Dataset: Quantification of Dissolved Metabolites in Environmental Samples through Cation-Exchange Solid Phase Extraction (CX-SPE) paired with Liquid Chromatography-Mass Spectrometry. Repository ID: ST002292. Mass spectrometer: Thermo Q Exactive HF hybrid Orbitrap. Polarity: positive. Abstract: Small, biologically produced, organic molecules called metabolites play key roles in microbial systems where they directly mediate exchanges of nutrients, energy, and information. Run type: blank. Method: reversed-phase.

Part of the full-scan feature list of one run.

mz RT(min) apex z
225.094 6.66 2.1e5 1
395.095 6.66 8.6e4 -
430.132 6.66 8.4e4 -
193.086 6.67 4.4e5 1
247.133 6.67 2.0e5 -
130.159 6.67 9.6e4 -
322.111 6.67 9.0e4 -
245.117 6.67 1.7e5 -
188.563 6.68 4.4e5 -
271.060 6.68 1.8e5 -
253.050 6.68 2.2e5 1
216.547 6.68 1.6e5 2
200.165 6.68 9.1e4 -
223.097 6.69 8.2e4 -
242.212 6.69 1.6e5 -
124.041 6.69 1.3e5 -
241.086 6.69 1.2e5 -
253.086 6.70 1.2e5 -
254.081 6.71 1.2e5 -
184.133 6.71 1.1e5 -
257.117 6.71 1.7e5 -
267.141 6.71 1.3e5 -
360.181 6.71 1.1e5 -
195.533 6.72 3.0e5 2
158.154 6.72 2.7e5 -
234.113 6.72 2.2e5 -
280.097 6.72 2.0e5 -
203.070 6.72 1.7e5 -
274.090 6.72 1.5e5 -
271.075 6.72 1.3e5 -
271.097 6.72 1.1e5 -
302.175 6.72 9.4e4 -
225.091 6.72 3.6e5 1
196.052 6.72 9.0e4 -
276.160 6.74 2.5e5 1
244.154 6.74 1.6e5 -
176.054 6.74 1.1e5 -
225.148 6.74 8.9e4 -
183.988 6.74 8.3e4 -
213.091 6.75 4.4e5 -
248.128 6.75 1.7e5 -
246.113 6.75 8.3e4 -
240.142 6.76 2.4e5 -
273.089 6.76 1.5e5 -
171.138 6.76 8.8e4 -
153.127 6.76 8.5e4 -
217.086 6.76 2.2e5 1
222.091 6.76 1.0e5 -
278.212 6.77 1.0e5 -
207.138 6.78 1.5e5 -
317.211 6.78 8.1e4 -
219.138 6.78 4.3e5 1
305.207 6.78 1.1e5 -
276.102 6.78 9.7e4 -
180.102 6.79 8.5e4 -
209.063 6.80 3.1e5 1
248.165 6.81 1.6e5 -
259.079 6.81 1.5e5 -
221.081 6.81 1.4e5 -
279.142 6.81 1.2e5 -
198.565 6.81 1.0e5 -
192.138 6.81 2.1e5 -
288.123 6.81 1.1e5 -
175.112 6.82 1.2e5 -
259.133 6.82 3.1e5 1
299.233 6.82 3.0e5 1
187.126 6.82 2.9e5 -
237.149 6.82 1.6e5 -
190.123 6.82 1.4e5 -
275.071 6.82 1.2e5 -
260.128 6.82 1.1e5 -
282.131 6.82 9.5e4 -
270.116 6.83 3.9e5 1
254.175 6.83 3.6e5 1
253.089 6.83 3.5e5 1
298.147 6.83 3.3e5 1
271.202 6.83 2.1e5 -
249.206 6.83 9.6e4 -
304.191 6.83 8.2e4 -
243.102 6.83 1.3e5 -
211.115 6.85 1.9e5 -
231.102 6.85 4.7e5 1
193.086 6.87 2.0e5 -
220.043 6.87 8.7e4 -
218.154 6.87 8.3e4 -
253.144 6.87 1.2e5 -
284.222 6.87 1.1e5 -
135.096 6.88 1.4e5 -
195.118 6.88 1.1e5 -
312.196 6.88 9.3e4 -
263.110 6.88 1.1e5 -
394.201 6.88 9.1e4 -
225.196 6.89 4.3e5 1
273.089 6.89 1.3e5 -
281.157 6.89 1.1e5 -
244.154 6.89 1.0e5 -
188.563 6.89 3.4e5 -
134.090 6.89 3.2e5 -
133.084 6.89 2.0e5 -
211.596 6.89 9.4e4 -
191.107 6.90 3.5e5 1
301.179 6.90 1.4e5 -
217.122 6.90 1.1e5 -
302.185 6.90 1.1e5 -
226.090 6.91 4.2e5 1
295.173 6.91 2.1e5 1
230.095 6.91 9.2e4 -
241.086 6.91 1.3e5 -
230.154 6.92 1.9e5 -
211.079 6.93 9.4e4 -
188.563 6.94 3.8e5 -
259.133 6.94 5.2e5 1
163.075 6.94 5.2e5 1
181.122 6.94 3.4e5 1
261.110 6.94 3.2e5 1
175.112 6.94 2.0e5 -
411.090 6.94 9.0e4 -
234.185 6.95 2.5e5 1
126.091 6.95 1.8e5 -
263.164 6.95 1.8e5 -
221.162 6.95 1.2e5 -
267.069 6.95 9.4e4 -
200.178 6.95 9.4e4 -
321.098 6.95 8.8e4 -
227.128 6.96 1.8e5 -
194.154 6.96 5.6e5 1
250.144 6.96 3.0e5 1
272.186 6.96 8.1e4 -
249.149 6.97 2.1e5 -
226.180 6.97 1.3e5 -
221.117 6.97 1.8e5 -
138.128 6.97 9.1e4 -
175.075 6.98 3.2e5 -
165.091 7.00 2.2e5 -
257.117 7.00 1.5e5 -
319.118 7.00 1.3e5 -
235.097 7.01 2.2e5 -
245.081 7.01 1.2e5 -
275.164 7.02 1.5e5 -
302.139 7.02 1.5e5 -
188.107 7.03 1.8e5 -
277.180 7.03 1.7e5 1
203.107 7.03 5.6e5 1
175.112 7.03 2.9e5 1
251.110 7.03 9.5e4 -
266.175 7.04 1.1e5 -
260.113 7.04 1.1e5 -
188.563 7.04 3.7e5 -
394.111 7.05 8.6e4 -
438.083 7.06 3.3e5 -
261.110 7.06 4.8e5 1
239.128 7.06 4.1e5 1
205.122 7.06 3.2e5 1
336.196 7.06 3.0e5 1
284.186 7.06 2.8e5 1
291.069 7.06 1.7e5 -
273.112 7.06 1.2e5 -
163.075 7.07 4.6e5 1
277.144 7.07 1.7e5 -
187.112 7.07 9.4e4 -
110.519 7.08 9.4e4 -
303.069 7.08 2.2e5 1
265.126 7.08 2.1e5 -
348.127 7.08 2.0e5 1
325.051 7.08 8.9e4 -
188.563 7.09 3.8e5 -
207.102 7.09 3.6e5 1
227.070 7.09 3.2e5 1
230.095 7.09 1.2e5 -
157.122 7.10 1.1e5 -
219.102 7.10 3.9e5 1
428.117 7.10 2.8e5 1
236.120 7.10 2.5e5 1
393.079 7.10 1.7e5 1
490.064 7.10 1.4e5 -
239.110 7.10 1.0e5 -
293.175 7.10 8.5e4 -
213.131 7.11 3.1e5 -
223.115 7.11 1.6e5 -
124.041 7.11 1.4e5 -
299.092 7.12 1.1e5 -
203.147 7.13 1.8e5 -
305.138 7.13 1.1e5 -
219.138 7.14 2.8e5 1
165.127 7.14 1.8e5 -
225.091 7.14 8.2e4 -
233.111 7.14 2.0e5 -
247.169 7.14 1.2e5 -
282.206 7.15 2.7e5 1
233.154 7.15 1.7e5 1
217.086 7.15 1.2e5 -
130.533 7.16 1.1e5 -
274.144 7.16 8.6e4 -
173.096 7.16 8.6e4 -
188.563 7.17 3.7e5 -
284.222 7.17 1.2e5 -
273.089 7.17 1.1e5 -
211.573 7.18 1.1e5 -
352.067 7.18 8.6e4 -
204.066 7.19 2.9e5 -
